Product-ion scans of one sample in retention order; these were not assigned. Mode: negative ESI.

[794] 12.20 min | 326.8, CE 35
- (326.7 6)
- (311.3 30)
- (310.2 7)
- (309.1 32)
- (307.2 8)
- (282.9 86)
- (280.9 100)
- (259.0 5)
- (236.9 27)
- (231.0 13)
- (198.0 14)
- (190.8 4)
- (185.0 10)
- (183.7 30)
- (183.1 18)
- (181.0 46)
- (170.9 32)
- (165.0 19)

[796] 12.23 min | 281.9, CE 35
- (263.9 9)
- (253.9 1)
- (245.9 7)
- (238.1 2)
- (236.0 100)
- (209.1 1)
- (198.2 1)
- (192.0 1)
- (173.0 1)

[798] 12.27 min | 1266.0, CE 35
- (1105.9 100)

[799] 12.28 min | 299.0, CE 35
- (281.0 3)
- (254.8 8)
- (253.0 100)
- (231.2 2)
- (227.0 1)

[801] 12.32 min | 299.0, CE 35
- (281.0 2)
- (254.9 4)
- (253.1 100)
- (240.2 1)
- (230.9 2)
- (206.9 1)

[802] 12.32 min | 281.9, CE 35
- (272.9 1)
- (263.9 10)
- (254.7 2)
- (253.3 1)
- (245.9 10)
- (242.1 2)
- (238.1 8)
- (235.9 100)
- (219.9 2)
- (210.4 1)
- (194.0 2)
- (176.0 2)
- (127.2 2)

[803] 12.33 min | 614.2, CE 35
- (596.6 6)
- (595.8 100)
- (590.7 6)
- (569.8 16)
- (569.1 16)
- (567.8 43)
- (524.5 11)
- (457.9 10)

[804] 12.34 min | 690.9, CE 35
- (690.8 56)
- (682.0 15)
- (674.8 66)
- (646.0 100)
- (644.6 48)
- (636.0 34)
- (626.5 23)
- (544.6 37)

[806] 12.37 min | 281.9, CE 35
- (281.9 2)
- (263.8 6)
- (253.9 2)
- (246.0 4)
- (238.0 3)
- (236.0 100)
- (176.1 1)

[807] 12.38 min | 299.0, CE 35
- (280.6 2)
- (271.2 2)
- (254.9 6)
- (253.0 100)
- (230.7 1)
- (205.1 1)

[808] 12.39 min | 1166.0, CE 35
- (1165.8 17)
- (1146.0 10)
- (1119.1 22)
- (1006.2 100)
- (906.0 10)
- (806.5 23)

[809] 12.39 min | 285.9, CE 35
- (271.3 4)
- (270.2 4)
- (269.0 1)
- (268.1 4)
- (267.4 9)
- (257.7 2)
- (242.0 5)
- (241.1 1)
- (239.9 100)
- (238.1 1)
- (227.9 9)
- (218.1 2)
- (198.0 6)
- (185.1 3)

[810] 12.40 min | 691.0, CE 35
- (690.9 30)
- (644.9 100)
- (558.7 59)
- (515.7 14)

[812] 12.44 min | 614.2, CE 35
- (605.7 35)
- (596.1 100)
- (582.5 48)
- (581.9 13)
- (569.8 17)
- (567.6 37)
- (566.4 24)
- (522.8 15)

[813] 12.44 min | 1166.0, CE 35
- (1150.6 80)
- (1121.5 29)
- (1049.9 17)
- (1006.0 100)
- (906.3 4)

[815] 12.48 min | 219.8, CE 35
- (204.9 32)
- (204.1 7)
- (202.9 7)
- (201.9 100)
- (176.1 17)
- (153.1 4)

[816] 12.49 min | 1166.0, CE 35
- (1166.2 23)
- (1148.4 26)
- (1006.1 100)
- (905.8 26)

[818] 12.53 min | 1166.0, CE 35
- (1005.9 100)

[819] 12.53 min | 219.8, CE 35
- (219.9 19)
- (205.4 2)
- (204.7 51)
- (201.9 100)
- (198.1 1)
- (184.0 13)
- (175.8 2)
- (175.2 1)
- (174.0 6)
- (173.2 3)
- (165.3 4)
- (161.2 3)

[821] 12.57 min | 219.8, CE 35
- (205.0 95)
- (202.9 13)
- (201.9 100)
- (192.7 5)
- (183.9 3)
- (182.0 10)
- (176.0 25)
- (175.4 14)
- (173.0 3)
- (164.7 3)
- (147.9 3)
- (145.1 4)
- (131.9 4)
- (127.1 7)
- (82.7 9)

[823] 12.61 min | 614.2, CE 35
- (604.3 100)
- (598.1 69)
- (595.8 55)
- (571.1 19)
- (569.4 6)
- (568.7 31)
- (568.0 33)
- (555.7 10)
- (548.9 56)
- (524.5 31)
- (508.5 11)
- (469.8 7)
- (462.3 9)

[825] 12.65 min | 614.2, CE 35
- (606.3 60)
- (599.4 16)
- (595.8 100)
- (584.6 24)
- (568.0 85)
- (525.0 12)
- (510.9 5)
- (467.9 9)
- (305.4 23)

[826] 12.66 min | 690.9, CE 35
- (683.4 14)
- (682.0 40)
- (672.4 100)
- (658.8 38)
- (646.3 28)
- (644.9 98)
- (607.0 26)
- (603.0 19)
- (588.0 26)

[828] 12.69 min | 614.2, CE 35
- (605.3 48)
- (595.9 41)
- (581.9 25)
- (575.8 100)
- (569.8 61)
- (568.0 7)
- (551.2 28)
- (545.9 7)
- (541.0 31)
- (530.1 39)
- (511.4 15)
- (466.9 29)

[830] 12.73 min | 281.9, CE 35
- (267.0 2)
- (263.9 10)
- (262.0 2)
- (246.0 7)
- (244.0 2)
- (238.0 10)
- (235.9 100)
- (220.0 2)

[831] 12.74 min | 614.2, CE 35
- (600.0 11)
- (596.5 7)
- (595.8 28)
- (591.9 100)
- (575.4 39)
- (574.5 30)
- (567.8 57)
- (552.9 44)
- (518.2 15)
- (486.6 17)

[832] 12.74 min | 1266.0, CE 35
- (1266.1 100)
- (1229.5 41)
- (1106.2 61)
- (1006.3 53)

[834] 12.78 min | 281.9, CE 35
- (263.7 5)
- (254.1 2)
- (246.0 7)
- (238.1 5)
- (237.3 1)
- (236.0 100)
- (212.9 2)
- (193.9 2)
- (180.9 1)

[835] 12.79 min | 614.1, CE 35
- (606.5 89)
- (570.4 45)
- (568.1 100)
- (524.7 40)
- (517.8 24)

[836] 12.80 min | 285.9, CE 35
- (265.4 2)
- (258.0 5)
- (257.2 1)
- (250.1 1)
- (244.0 3)
- (241.9 8)
- (239.9 100)
- (195.8 2)

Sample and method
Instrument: LTQ-FT (Thermo Fisher Scientific)
Run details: a blank or control run
Title: LC-MS analysis of parsley
Accession: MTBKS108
